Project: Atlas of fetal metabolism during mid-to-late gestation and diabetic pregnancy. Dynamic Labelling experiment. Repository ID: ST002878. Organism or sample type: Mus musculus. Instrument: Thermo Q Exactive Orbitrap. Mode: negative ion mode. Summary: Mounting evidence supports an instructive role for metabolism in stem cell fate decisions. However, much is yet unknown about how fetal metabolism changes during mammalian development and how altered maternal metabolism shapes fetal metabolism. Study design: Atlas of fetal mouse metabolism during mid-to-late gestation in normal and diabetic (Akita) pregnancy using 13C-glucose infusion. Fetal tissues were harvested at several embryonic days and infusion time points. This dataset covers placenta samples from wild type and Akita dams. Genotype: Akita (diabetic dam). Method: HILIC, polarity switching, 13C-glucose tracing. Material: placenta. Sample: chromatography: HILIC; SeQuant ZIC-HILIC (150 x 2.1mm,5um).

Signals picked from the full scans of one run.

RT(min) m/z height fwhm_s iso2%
7.54 144.9738 5.1e4 39 -
7.54 136.9605 2.5e4 22 -
7.54 464.7609 2.3e4 19 -
7.54 557.0773 1.6e4 19 -
7.59 313.0514 9.8e4 36 -
7.59 168.0415 9.5e4 29 -
7.59 315.0399 7.9e4 39 -
7.59 95.9602 6.9e4 26 -
7.59 306.0482 5.2e4 19 -
7.59 118.9499 4.2e4 26 -
7.59 250.0919 3.7e4 16 -
7.59 337.0764 3.2e4 25 -
7.59 347.8887 3.1e4 19 -
7.59 180.9503 3.0e4 22 -
7.59 156.0211 2.9e4 39 -
7.59 413.8607 2.4e4 13 -
7.59 148.0597 2.4e4 13 -
7.59 327.9357 1.7e4 19 -
7.59 245.9901 1.7e4 13 -
7.59 94.9818 1.3e4 39 -
7.64 352.9950 1.5e5 16 -
7.64 164.0099 1.1e5 32 -
7.64 354.9918 7.8e4 16 -
7.64 275.9490 6.0e4 16 -
7.64 229.0815 5.2e4 26 -
7.64 356.9907 5.2e4 23 -
7.64 194.0030 4.2e4 13 -
7.64 175.9932 4.1e4 16 -
7.64 331.9151 3.5e4 10 -
7.64 252.0374 2.7e4 22 -
7.64 192.9882 2.4e4 23 -
7.64 176.9916 2.4e4 20 -
7.64 356.1058 2.2e4 13 -
7.64 372.0796 2.0e4 16 -
7.64 366.9841 1.6e4 13 -
7.64 244.0319 1.5e4 19 -
7.64 152.0699 1.4e4 39 -
7.64 132.8662 1.4e4 22 -
7.64 240.1422 1.3e4 42 -
7.64 125.8986 1.3e4 19 -
